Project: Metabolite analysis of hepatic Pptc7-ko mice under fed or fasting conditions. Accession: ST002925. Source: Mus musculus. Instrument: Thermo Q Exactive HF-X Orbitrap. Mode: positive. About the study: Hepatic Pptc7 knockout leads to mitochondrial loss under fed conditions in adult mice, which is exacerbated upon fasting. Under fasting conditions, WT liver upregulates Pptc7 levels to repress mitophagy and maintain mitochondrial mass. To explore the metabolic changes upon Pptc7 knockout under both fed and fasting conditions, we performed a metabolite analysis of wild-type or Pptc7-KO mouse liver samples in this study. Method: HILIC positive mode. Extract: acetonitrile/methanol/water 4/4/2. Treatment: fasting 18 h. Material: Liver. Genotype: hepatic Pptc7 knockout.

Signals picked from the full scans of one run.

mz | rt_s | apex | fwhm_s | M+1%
285.199 | 43 | 3.3e5 | 6 | -
225.133 | 44 | 3.4e5 | 3 | -
599.389 | 45 | 1.7e6 | 4 | 38
713.303 | 45 | 6.6e5 | 8 | -
694.495 | 45 | 6.2e5 | 8 | 55
146.117 | 45 | 4.0e6 | 4 | 8
86.097 | 45 | 1.2e6 | 7 | -
300.700 | 45 | 4.6e5 | 3 | -
122.966 | 46 | 2.7e6 | 11 | -
89.071 | 46 | 1.2e6 | 14 | -
227.211 | 46 | 3.3e5 | 5 | -
79.990 | 46 | 3.3e6 | 4 | -
367.331 | 46 | 1.2e6 | 5 | -
132.102 | 46 | 8.4e5 | 6 | -
123.081 | 46 | 7.9e5 | 12 | -
259.201 | 46 | 4.5e5 | 5 | -
81.988 | 46 | 4.2e5 | 21 | -
294.022 | 47 | 2.4e6 | 3 | 11
272.040 | 47 | 1.4e6 | 5 | -
136.940 | 47 | 7.6e5 | 55 | -
324.225 | 47 | 6.6e5 | 4 | -
569.146 | 47 | 4.7e5 | 4 | -
184.060 | 47 | 4.1e5 | 6 | -
567.149 | 47 | 3.3e5 | 3 | -
219.112 | 48 | 1.4e6 | 3 | -
202.086 | 48 | 7.8e5 | 4 | -
722.508 | 48 | 7.0e5 | 9 | -
633.316 | 48 | 3.8e5 | 3 | -
123.144 | 49 | 3.6e6 | 10 | -
726.461 | 49 | 8.6e5 | 19 | -
163.086 | 49 | 6.9e5 | 4 | -
247.115 | 49 | 1.6e6 | 13 | -
519.305 | 49 | 4.2e5 | 3 | -
233.078 | 50 | 7.2e5 | 6 | -
659.389 | 50 | 4.8e5 | 4 | -
272.221 | 50 | 4.6e5 | 12 | -
620.437 | 50 | 4.5e5 | 4 | -
460.377 | 50 | 5.9e5 | 4 | -
214.180 | 51 | 2.0e6 | 4 | 15
272.092 | 51 | 1.6e6 | 4 | -
721.505 | 51 | 1.2e6 | 14 | -
337.273 | 51 | 1.0e6 | 5 | -
212.149 | 51 | 9.1e5 | 4 | -
136.075 | 51 | 8.5e5 | 5 | -
232.190 | 51 | 7.4e5 | 4 | -
250.110 | 51 | 6.6e5 | 4 | -
610.300 | 51 | 6.4e5 | 3 | 32
223.141 | 51 | 5.2e5 | 4 | -
858.535 | 51 | 4.7e5 | 5 | -
137.060 | 51 | 4.6e5 | 5 | -
294.203 | 51 | 4.4e5 | 7 | -
102.092 | 51 | 3.8e5 | 6 | -
179.070 | 51 | 3.7e5 | 5 | -
248.038 | 51 | 1.3e6 | 4 | -
469.326 | 51 | 8.0e5 | 6 | 39
339.289 | 51 | 7.5e5 | 4 | -
226.056 | 51 | 6.3e5 | 3 | -
449.348 | 51 | 4.3e5 | 4 | -
89.060 | 51 | 3.3e5 | 5 | -
132.048 | 51 | 3.3e5 | 4 | -
138.091 | 52 | 2.2e6 | 7 | -
446.362 | 52 | 7.2e5 | 4 | 38
439.170 | 52 | 4.4e5 | 6 | -
256.175 | 53 | 3.2e6 | 4 | 11
928.617 | 53 | 7.2e5 | 4 | 73
168.123 | 53 | 4.8e5 | 3 | -
200.089 | 53 | 4.0e5 | 9 | -
122.047 | 53 | 3.9e5 | 6 | -
447.256 | 53 | 3.8e5 | 4 | -
409.182 | 53 | 3.8e5 | 7 | -
458.183 | 53 | 3.8e5 | 22 | -
231.170 | 53 | 3.5e5 | 2 | -
80.050 | 53 | 4.1e6 | 16 | -
119.060 | 53 | 3.9e6 | 7 | 9
79.990 | 53 | 2.4e6 | 7 | -
123.390 | 53 | 2.1e6 | 5 | -
122.722 | 53 | 2.1e6 | 3 | -
475.146 | 53 | 1.9e6 | 4 | 29
277.104 | 53 | 1.4e6 | 3 | -
79.042 | 53 | 1.3e6 | 16 | -
231.072 | 53 | 1.2e6 | 3 | -
373.078 | 53 | 9.8e5 | 3 | -
263.121 | 53 | 8.1e5 | 3 | -
687.440 | 53 | 7.0e5 | 13 | -
301.119 | 53 | 6.4e5 | 3 | -
444.225 | 53 | 5.8e5 | 5 | -
727.464 | 53 | 4.9e5 | 10 | -
78.034 | 53 | 4.0e5 | 3 | -
165.113 | 53 | 3.9e5 | 9 | -
156.040 | 53 | 3.8e5 | 5 | -
108.056 | 54 | 2.0e6 | 18 | -
188.066 | 54 | 6.3e5 | 4 | -
243.120 | 54 | 4.4e5 | 4 | -
335.199 | 54 | 4.0e5 | 4 | -
102.055 | 54 | 2.5e6 | 3 | -
283.175 | 54 | 1.7e6 | 4 | -
125.071 | 54 | 1.7e6 | 9 | -
375.075 | 54 | 6.7e5 | 3 | -
499.191 | 54 | 6.5e5 | 4 | -
314.176 | 54 | 4.9e5 | 3 | -
300.201 | 55 | 2.3e6 | 4 | -
305.156 | 55 | 1.6e6 | 4 | -
97.040 | 55 | 1.6e6 | 3 | -
143.081 | 55 | 9.1e5 | 10 | -
499.337 | 55 | 5.7e5 | 5 | -
381.130 | 55 | 4.1e5 | 6 | -
79.990 | 56 | 3.0e6 | 5 | -
84.045 | 56 | 3.9e5 | 8 | -
209.102 | 56 | 3.7e5 | 4 | -
197.945 | 57 | 1.9e6 | 5 | 14
198.307 | 57 | 1.7e6 | 4 | -
198.813 | 57 | 1.6e6 | 2 | -
197.447 | 57 | 1.5e6 | 2 | -
223.089 | 57 | 6.6e5 | 4 | -
120.048 | 57 | 3.9e5 | 13 | -
90.998 | 57 | 3.7e5 | 3 | -
210.079 | 57 | 2.9e6 | 4 | -
344.227 | 57 | 1.5e6 | 5 | -
407.199 | 57 | 1.4e6 | 3 | -
116.071 | 57 | 1.3e6 | 4 | -
107.069 | 57 | 1.1e6 | 6 | -
441.332 | 57 | 7.7e5 | 5 | -
166.077 | 57 | 7.2e5 | 6 | -
641.186 | 57 | 6.7e5 | 4 | -
643.183 | 57 | 6.7e5 | 3 | -
121.032 | 57 | 5.8e5 | 4 | -
197.119 | 57 | 4.3e5 | 6 | -
165.070 | 57 | 4.1e5 | 6 | -
205.943 | 57 | 3.3e5 | 37 | -
862.579 | 58 | 3.7e6 | 7 | 22
135.080 | 58 | 3.1e6 | 4 | -
299.148 | 58 | 2.9e6 | 3 | 14
222.127 | 58 | 2.4e6 | 6 | 22
627.258 | 58 | 1.7e6 | 3 | -
790.450 | 58 | 1.4e6 | 10 | 41
165.075 | 58 | 7.8e5 | 3 | -
349.183 | 58 | 6.7e5 | 4 | -
107.086 | 58 | 5.4e5 | 5 | -
491.085 | 58 | 5.4e5 | 3 | -
327.201 | 58 | 5.2e5 | 6 | -
316.175 | 58 | 4.6e5 | 4 | -
258.149 | 58 | 4.6e5 | 11 | -
129.055 | 58 | 4.5e5 | 3 | -
983.574 | 58 | 4.4e5 | 3 | -
111.044 | 58 | 3.6e5 | 4 | -
118.065 | 58 | 6.2e5 | 8 | -
548.234 | 58 | 6.2e5 | 4 | -
369.347 | 58 | 3.9e5 | 8 | -
163.148 | 59 | 3.9e5 | 12 | -
728.393 | 59 | 1.2e6 | 7 | 49
310.210 | 59 | 6.3e5 | 4 | -
227.212 | 59 | 5.4e5 | 3 | -
521.246 | 59 | 4.5e5 | 3 | -
261.199 | 59 | 4.0e5 | 8 | -
288.154 | 59 | 3.9e5 | 15 | -
250.178 | 59 | 3.7e5 | 5 | -
102.055 | 60 | 3.0e6 | 4 | -
355.331 | 60 | 9.1e5 | 8 | -
239.154 | 60 | 4.1e5 | 5 | -
217.155 | 60 | 5.9e5 | 5 | -
388.253 | 61 | 1.0e6 | 7 | -
106.046 | 61 | 8.2e5 | 56 | -
198.185 | 62 | 1.5e6 | 17 | 15
203.138 | 62 | 1.1e6 | 7 | -
208.169 | 62 | 6.3e5 | 14 | -
238.147 | 62 | 5.8e5 | 6 | -
180.174 | 62 | 1.0e6 | 14 | -
260.129 | 62 | 4.1e5 | 3 | -
245.194 | 63 | 1.5e6 | 15 | -
230.175 | 63 | 4.8e5 | 9 | -
329.182 | 63 | 4.4e5 | 10 | -
401.337 | 63 | 3.7e5 | 9 | -
385.140 | 64 | 4.5e5 | 9 | -
134.081 | 64 | 3.4e6 | 8 | 6
177.066 | 65 | 2.8e6 | 6 | 9
154.050 | 65 | 1.6e6 | 6 | -
712.300 | 65 | 7.9e5 | 6 | 40
136.039 | 65 | 7.1e5 | 6 | -
289.248 | 65 | 4.0e5 | 4 | -
127.087 | 65 | 3.6e5 | 7 | -
960.541 | 65 | 1.5e6 | 4 | 56
383.144 | 65 | 1.2e6 | 9 | 19
432.280 | 65 | 7.6e5 | 9 | -
200.089 | 65 | 6.2e5 | 7 | -
414.174 | 65 | 5.5e5 | 10 | -
928.617 | 65 | 4.5e5 | 9 | 79
469.326 | 65 | 4.2e5 | 6 | -
337.125 | 65 | 3.5e5 | 8 | -
520.270 | 65 | 3.3e5 | 14 | -
306.205 | 65 | 3.3e5 | 9 | -
168.065 | 67 | 2.0e6 | 11 | 10
138.128 | 67 | 1.6e6 | 58 | -
150.055 | 67 | 1.0e6 | 12 | -
603.534 | 67 | 5.3e5 | 8 | 41
113.071 | 67 | 4.9e5 | 9 | -
225.133 | 67 | 3.7e5 | 9 | -
127.050 | 68 | 9.6e5 | 9 | -
100.076 | 68 | 4.7e5 | 96 | -
577.518 | 68 | 2.0e6 | 7 | 43
247.115 | 68 | 1.8e6 | 8 | 10
771.513 | 68 | 8.7e5 | 6 | 43
320.150 | 68 | 4.1e5 | 6 | -
265.079 | 68 | 4.0e5 | 8 | -
120.966 | 69 | 1.0e6 | 56 | -
575.502 | 69 | 9.7e5 | 10 | -
298.168 | 69 | 8.4e5 | 6 | -
602.404 | 69 | 4.7e5 | 5 | 33
686.438 | 70 | 1.9e6 | 31 | 23
913.542 | 70 | 1.8e6 | 10 | -
549.183 | 70 | 1.7e6 | 8 | 25
395.167 | 70 | 9.5e5 | 9 | 21
726.461 | 70 | 6.6e5 | 31 | -
453.295 | 70 | 3.8e5 | 9 | -
407.301 | 70 | 3.3e5 | 26 | -
664.297 | 70 | 1.5e6 | 10 | -
251.090 | 70 | 8.4e5 | 9 | -
421.316 | 70 | 6.8e5 | 63 | -
476.306 | 70 | 6.4e5 | 10 | -
167.081 | 71 | 3.7e5 | 21 | -
296.098 | 71 | 3.9e6 | 10 | 15
181.107 | 71 | 1.9e6 | 10 | 11
219.063 | 72 | 6.8e5 | 9 | -
152.948 | 72 | 4.4e5 | 31 | -
665.300 | 72 | 6.8e5 | 9 | 23
392.211 | 73 | 7.4e5 | 8 | 37
146.980 | 74 | 4.0e6 | 55 | 5
252.108 | 74 | 5.7e5 | 11 | -
912.538 | 74 | 2.8e6 | 10 | -
189.123 | 74 | 6.7e5 | 7 | -
914.545 | 74 | 5.5e5 | 10 | -
170.081 | 75 | 8.0e5 | 21 | -
242.105 | 75 | 3.7e5 | 9 | -
413.778 | 75 | 3.2e5 | 13 | -
288.149 | 75 | 8.6e5 | 7 | 20
145.985 | 75 | 4.5e5 | 48 | -
520.332 | 78 | 3.6e5 | 12 | -
558.246 | 78 | 5.2e5 | 24 | -
212.164 | 79 | 7.1e5 | 8 | -
256.850 | 79 | 6.3e5 | 5 | 50
252.157 | 79 | 4.0e5 | 12 | -
384.771 | 80 | 1.1e6 | 5 | 61
154.086 | 80 | 7.5e5 | 22 | -
69.045 | 81 | 2.8e6 | 14 | -
536.265 | 82 | 9.7e5 | 59 | -
357.199 | 82 | 7.2e5 | 6 | 24
731.490 | 82 | 4.2e5 | 13 | 47
496.272 | 83 | 1.5e6 | 20 | 28
518.311 | 84 | 5.4e5 | 6 | 29
273.954 | 84 | 3.6e5 | 6 | -
134.060 | 85 | 8.2e5 | 4 | -
257.980 | 85 | 7.0e5 | 6 | -
299.007 | 85 | 3.5e5 | 6 | -
159.063 | 86 | 3.7e5 | 14 | -
238.111 | 86 | 3.5e5 | 14 | -
172.040 | 90 | 5.2e5 | 19 | -
482.293 | 91 | 9.0e5 | 18 | 30
187.144 | 92 | 6.1e5 | 15 | -
311.269 | 92 | 4.3e5 | 13 | -
167.092 | 93 | 1.4e6 | 14 | -
104.071 | 93 | 1.2e6 | 9 | -
457.180 | 94 | 2.5e6 | 13 | 18
150.058 | 94 | 7.5e5 | 10 | -
402.263 | 94 | 5.9e5 | 10 | 34
86.061 | 95 | 6.9e5 | 15 | -
164.967 | 95 | 4.3e5 | 37 | -
233.971 | 95 | 4.3e5 | 9 | -
311.211 | 95 | 4.2e5 | 7 | 29
148.993 | 95 | 3.2e6 | 15 | -
123.941 | 95 | 1.8e6 | 52 | -
113.071 | 95 | 8.1e5 | 18 | -
192.123 | 95 | 7.5e5 | 20 | -
277.921 | 95 | 6.6e5 | 7 | -
174.112 | 96 | 7.0e5 | 10 | -
332.315 | 96 | 4.0e5 | 15 | -
107.967 | 96 | 3.5e6 | 15 | -
233.914 | 96 | 9.7e5 | 20 | -
192.944 | 96 | 8.8e5 | 9 | -
293.895 | 96 | 6.4e5 | 10 | -
324.845 | 96 | 6.0e5 | 14 | -
392.192 | 96 | 5.1e5 | 7 | -
346.273 | 96 | 4.9e5 | 26 | -
190.020 | 96 | 4.7e5 | 16 | -
322.847 | 96 | 4.2e5 | 24 | -
309.869 | 96 | 3.8e5 | 11 | -
351.242 | 96 | 3.7e5 | 4 | -
362.899 | 96 | 3.6e5 | 7 | -
526.360 | 96 | 3.4e5 | 5 | 62
464.282 | 97 | 2.5e6 | 17 | 36
708.510 | 97 | 2.1e6 | 18 | 50
522.285 | 97 | 1.8e6 | 16 | 29
500.303 | 97 | 1.1e6 | 16 | 29
460.268 | 97 | 1.1e6 | 41 | 27
694.495 | 97 | 9.8e5 | 33 | 46
544.267 | 97 | 9.6e5 | 13 | 26
235.913 | 97 | 7.8e5 | 19 | -
208.918 | 97 | 7.7e5 | 11 | -
560.262 | 97 | 6.4e5 | 42 | -
446.253 | 97 | 4.8e5 | 46 | -
224.892 | 97 | 4.1e5 | 19 | -
434.779 | 97 | 3.7e5 | 18 | -
261.199 | 98 | 7.6e5 | 8 | -
365.178 | 98 | 4.7e5 | 17 | -
307.201 | 98 | 7.2e5 | 10 | 19
140.082 | 98 | 5.4e5 | 23 | -
166.097 | 99 | 5.0e5 | 37 | -
485.358 | 101 | 2.9e6 | 5 | 29
285.253 | 102 | 7.9e5 | 9 | 18
329.182 | 102 | 3.5e5 | 6 | -
232.043 | 104 | 4.3e5 | 10 | -
531.309 | 104 | 7.5e5 | 38 | 34
217.137 | 104 | 5.2e5 | 27 | -
384.771 | 105 | 3.0e6 | 5 | 46
256.850 | 105 | 1.6e6 | 5 | 44
210.061 | 105 | 1.3e6 | 11 | -
245.222 | 105 | 1.0e6 | 10 | 21
277.125 | 105 | 6.9e5 | 10 | -
607.390 | 105 | 6.3e5 | 46 | -
291.141 | 105 | 5.2e5 | 9 | -
666.462 | 105 | 4.7e5 | 41 | -
130.086 | 106 | 4.2e6 | 11 | 7
262.237 | 106 | 4.0e5 | 29 | -
120.066 | 107 | 3.8e6 | 7 | -
159.113 | 109 | 5.3e5 | 15 | -
680.479 | 109 | 2.8e6 | 42 | 49
205.050 | 109 | 1.6e6 | 11 | 8
289.256 | 109 | 7.3e5 | 53 | -
222.152 | 109 | 3.6e5 | 22 | -
183.068 | 110 | 1.6e6 | 20 | 8
139.050 | 110 | 7.9e5 | 29 | -
210.087 | 111 | 7.1e5 | 24 | -
90.055 | 113 | 3.1e6 | 8 | -
245.186 | 113 | 9.6e5 | 15 | -
516.299 | 113 | 6.2e5 | 38 | -
332.208 | 114 | 2.2e6 | 35 | 11
538.280 | 114 | 1.6e6 | 41 | -
498.288 | 114 | 9.7e5 | 19 | 32
188.074 | 114 | 8.2e5 | 26 | -
481.280 | 114 | 7.0e5 | 21 | -
270.082 | 114 | 5.5e5 | 15 | -
682.485 | 114 | 3.7e5 | 36 | -
116.071 | 114 | 9.6e5 | 24 | -
206.066 | 114 | 4.8e5 | 28 | -
509.333 | 115 | 4.7e5 | 10 | -
214.141 | 115 | 3.6e5 | 9 | -
74.061 | 116 | 1.2e6 | 11 | -
102.055 | 116 | 7.3e5 | 19 | -
327.167 | 116 | 4.5e5 | 8 | -
480.277 | 116 | 2.4e6 | 24 | -
796.526 | 116 | 1.3e6 | 6 | 48
444.383 | 116 | 9.6e5 | 10 | 41
247.155 | 116 | 8.4e5 | 16 | -
548.284 | 116 | 7.1e5 | 9 | 34
180.102 | 116 | 6.7e5 | 10 | -
463.270 | 116 | 4.0e5 | 26 | -
760.441 | 116 | 3.5e5 | 6 | 64
608.393 | 116 | 3.4e5 | 47 | -
212.058 | 117 | 1.9e6 | 15 | -
174.149 | 117 | 1.7e6 | 11 | 11
234.040 | 117 | 4.1e5 | 15 | -
230.139 | 117 | 5.8e5 | 121 | -
539.284 | 117 | 5.0e5 | 41 | -
136.165 | 117 | 4.4e5 | 5 | -
135.958 | 117 | 3.7e5 | 16 | -
248.148 | 117 | 3.6e5 | 14 | -
87.056 | 117 | 3.3e5 | 12 | -
533.325 | 118 | 1.2e6 | 21 | 30
173.067 | 118 | 8.7e5 | 17 | -
551.268 | 118 | 7.5e5 | 16 | -
370.294 | 119 | 2.2e6 | 8 | 23
514.283 | 119 | 1.2e6 | 15 | 30
462.266 | 119 | 1.1e6 | 38 | -
111.092 | 119 | 7.3e5 | 130 | -
306.206 | 119 | 6.8e5 | 5 | -
809.521 | 119 | 4.7e5 | 9 | -
130.050 | 119 | 4.6e5 | 9 | -
241.093 | 119 | 3.6e5 | 14 | -
148.079 | 119 | 3.5e5 | 8 | -
177.088 | 119 | 1.8e6 | 21 | -
317.189 | 119 | 1.5e6 | 33 | 19
219.134 | 120 | 4.1e5 | 11 | -
169.097 | 120 | 3.6e5 | 12 | -
111.055 | 120 | 3.1e6 | 4 | -
212.095 | 120 | 1.4e6 | 127 | -
129.102 | 120 | 3.3e5 | 53 | -
137.059 | 121 | 2.4e6 | 21 | -
550.265 | 121 | 2.2e6 | 20 | -
129.066 | 121 | 6.8e5 | 10 | -
420.238 | 121 | 4.3e5 | 11 | -
341.222 | 121 | 3.9e5 | 7 | -
142.122 | 121 | 6.9e5 | 70 | -
333.200 | 122 | 6.0e5 | 33 | -
119.035 | 122 | 3.5e5 | 20 | -
211.117 | 123 | 6.3e5 | 18 | -
135.080 | 123 | 3.8e5 | 15 | -
430.367 | 123 | 1.9e6 | 12 | 36
179.118 | 123 | 3.3e5 | 111 | -
268.389 | 125 | 9.5e5 | 2 | -
521.334 | 125 | 8.4e5 | 5 | 28
136.165 | 125 | 6.9e5 | 6 | -
904.589 | 125 | 4.0e5 | 20 | 40
